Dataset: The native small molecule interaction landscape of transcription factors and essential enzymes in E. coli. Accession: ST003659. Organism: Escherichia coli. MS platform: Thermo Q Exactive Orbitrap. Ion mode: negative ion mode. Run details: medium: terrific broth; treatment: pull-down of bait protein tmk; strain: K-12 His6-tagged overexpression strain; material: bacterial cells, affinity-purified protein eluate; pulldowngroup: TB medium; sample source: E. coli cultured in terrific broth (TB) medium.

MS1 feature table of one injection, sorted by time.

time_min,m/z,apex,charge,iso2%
0.83,161.912,6.2e4,-,-
0.83,241.976,3.9e4,-,-
0.83,217.853,1.9e4,-,-
0.85,146.992,2.0e4,-,-
0.93,263.077,1.3e5,-,-
0.93,158.992,1.2e5,-,-
0.93,153.867,1.2e5,-,-
0.93,265.092,1.2e5,-,-
0.93,251.077,1.2e5,-,-
0.93,237.061,1.2e5,-,-
0.93,227.055,1.1e5,-,-
0.93,243.050,1.1e5,-,-
0.93,218.041,1.1e5,-,-
0.93,124.039,1.0e5,-,-
0.93,217.034,1.0e5,-,-
0.93,275.077,1.0e5,-,-
0.93,249.061,1.0e5,-,-
0.93,295.818,1.0e5,-,-
0.93,242.066,9.9e4,-,-
0.93,261.061,9.6e4,-,-
0.93,209.066,9.6e4,-,-
0.93,181.013,9.0e4,-,-
0.93,105.018,8.8e4,-,-
0.93,167.836,8.6e4,-,-
0.93,202.071,8.6e4,-,-
0.93,280.974,7.6e4,-,-
0.93,213.016,7.5e4,-,-
0.93,137.939,7.0e4,-,-
0.93,225.039,6.3e4,-,-
0.93,171.831,5.8e4,-,-
0.93,307.103,5.6e4,-,-
0.93,128.009,4.2e4,-,-
0.95,261.098,1.3e5,-,-
0.95,119.975,1.3e5,-,-
0.95,199.060,1.3e5,-,-
0.95,169.049,1.3e5,-,-
0.95,155.034,1.3e5,-,-
0.95,169.833,1.3e5,-,-
0.95,185.008,1.2e5,-,-
0.95,112.014,1.2e5,-,-
0.95,479.189,1.2e5,-,-
0.95,355.160,1.2e5,-,-
0.95,257.066,1.2e5,-,-
0.95,154.997,1.2e5,-,-
0.95,278.994,1.1e5,-,-
0.95,149.951,1.1e5,-,-
0.95,188.030,1.1e5,-,-
0.95,138.859,1.1e5,-,-
0.95,307.139,1.1e5,-,-
0.95,244.119,1.1e5,-,-
0.95,295.103,1.1e5,-,-
0.95,337.150,1.1e5,-,-
0.95,289.093,1.1e5,-,-
0.95,140.034,1.0e5,-,-
0.95,139.002,1.0e5,-,-
0.95,210.040,1.0e5,-,-
0.95,114.018,1.0e5,-,-
0.95,169.013,9.9e4,-,-
0.95,158.045,9.7e4,-,-
0.95,183.029,9.7e4,-,-
0.95,263.113,9.6e4,-,-
0.95,213.040,9.6e4,-,-
0.95,367.160,9.5e4,-,-
0.95,182.008,9.5e4,-,-
0.95,241.071,9.2e4,-,-
0.95,303.108,8.9e4,-,-
0.95,154.013,8.8e4,-,-
0.95,183.065,8.6e4,-,-
0.95,339.129,8.6e4,-,-
0.95,357.095,8.6e4,-,-
0.95,397.171,8.5e4,-,-
0.95,138.055,8.5e4,-,-
0.95,255.087,8.0e4,-,-
0.95,273.061,8.0e4,-,-
0.95,317.124,7.8e4,-,-
0.95,160.035,7.7e4,-,-
0.95,387.187,7.4e4,-,-
0.95,247.118,7.2e4,-,-
0.95,241.029,7.1e4,-,-
0.95,172.060,6.9e4,-,-
0.95,154.050,6.8e4,-,-
0.95,188.092,6.8e4,-,-
0.95,385.171,6.7e4,-,-
0.95,287.077,6.4e4,-,-
0.95,226.071,6.4e4,-,-
0.95,181.050,4.8e4,-,-
0.97,182.081,1.3e5,-,-
0.97,217.107,1.3e5,-,-
0.97,361.150,1.2e5,-,-
0.97,243.087,1.1e5,-,-
0.97,167.034,1.1e5,-,-
0.97,290.176,1.1e5,-,-
0.97,246.073,1.1e5,-,-
0.97,228.087,1.0e5,-,-
0.97,241.997,9.8e4,-,-
0.97,201.112,9.3e4,-,-
0.97,215.128,9.0e4,-,-
0.97,443.213,8.6e4,-,-
0.97,338.156,8.5e4,-,-
0.97,140.070,7.9e4,-,-
0.97,130.086,7.5e4,-,-
0.97,241.144,7.0e4,-,-
0.97,279.057,6.9e4,-,-
0.97,412.193,6.5e4,-,-
0.97,196.061,5.4e4,-,-
0.97,211.060,4.9e4,-,-
0.97,125.096,4.9e4,-,-
0.97,211.082,4.8e4,-,-
0.99,213.076,1.3e5,-,-
0.99,210.076,1.1e5,-,-
0.99,154.086,1.1e5,-,-
0.99,147.065,1.0e5,-,-
0.99,226.986,1.0e5,-,-
0.99,273.098,1.0e5,-,-
0.99,229.107,1.0e5,-,-
0.99,291.145,9.6e4,-,-
0.99,287.113,9.5e4,-,-
0.99,166.050,9.0e4,-,-
0.99,130.943,9.0e4,-,-
0.99,257.139,8.7e4,-,-
0.99,305.124,8.1e4,-,-
1.01,273.134,1.3e5,-,-
1.01,333.155,1.1e5,-,-
1.01,160.896,1.1e5,-,-
1.01,257.103,1.1e5,-,-
1.01,159.102,1.0e5,-,-
1.01,195.065,1.0e5,-,-
1.01,114.935,9.6e4,-,-
1.01,194.045,9.2e4,-,-
1.01,196.097,8.3e4,-,-
1.01,208.061,8.3e4,-,-
1.01,116.933,8.2e4,-,-
1.01,225.076,7.6e4,-,-
1.01,331.140,6.2e4,-,-
1.03,251.092,8.8e4,-,-
1.03,175.097,6.5e4,-,-
1.05,207.138,1.2e5,-,-
1.05,163.075,7.6e4,-,-
1.07,198.983,1.3e5,-,-
1.09,604.782,1.3e5,-,-
1.09,337.920,1.2e5,-,-
1.11,841.718,1.2e5,-,-
1.11,401.910,1.2e5,-,-
1.11,435.871,1.1e5,-,-
1.11,710.746,1.1e5,-,-
1.19,253.927,1.0e5,-,-
1.21,330.880,1.2e5,-,-
1.21,420.863,9.1e4,-,-
1.21,309.950,8.7e4,-,-
1.21,577.802,8.6e4,-,-
1.21,449.860,8.3e4,-,-
1.21,147.065,7.8e4,-,-
1.21,161.117,6.6e4,-,-
1.23,203.986,7.9e4,-,-
1.23,537.832,6.2e4,-,-
1.23,238.928,6.1e4,-,-
1.25,295.404,1.1e5,-,-
1.27,147.019,7.3e4,-,-
1.27,340.909,5.9e4,-,-
1.29,135.065,1.2e5,-,-
1.29,199.954,8.4e4,-,-
1.29,190.943,7.2e4,-,-
1.29,267.123,5.7e4,-,-
1.29,162.904,4.6e4,-,-
1.29,152.977,4.4e4,-,-
1.31,166.043,3.8e4,-,-
1.33,221.102,8.7e4,-,-
1.37,284.867,9.5e4,-,-
1.37,456.802,5.7e4,-,-
1.37,116.070,4.7e4,-,-
1.37,926.682,4.4e4,-,-
1.37,324.859,4.2e4,-,-
1.39,123.007,3.5e4,-,-
1.41,125.899,1.1e5,-,-
1.41,203.055,4.2e4,-,-
1.41,191.055,3.8e4,-,-
1.43,133.049,9.3e4,-,-
1.43,200.055,5.2e4,-,-
1.43,179.091,3.3e4,-,-
1.45,217.071,4.4e4,-,-
1.45,241.975,2.6e4,-,-
1.47,247.082,3.3e4,-,-
1.49,244.874,1.1e5,-,-
1.49,219.087,4.8e4,-,-
1.49,185.044,4.5e4,-,-
1.49,189.039,3.4e4,-,-
1.49,273.097,2.5e4,-,-
1.49,959.667,2.1e4,-,-
1.51,245.102,5.0e4,-,-
1.51,259.118,4.4e4,-,-
1.51,110.035,2.7e4,-,-
1.51,179.055,2.4e4,-,-
1.51,118.941,2.3e4,-,-
1.53,159.102,4.8e4,-,-
1.53,171.019,3.2e4,-,-
1.53,198.076,2.9e4,-,-
1.53,401.327,2.9e4,-,-
1.53,206.897,2.3e4,-,-
1.53,158.933,2.1e4,-,-
1.55,214.108,1.2e5,-,-
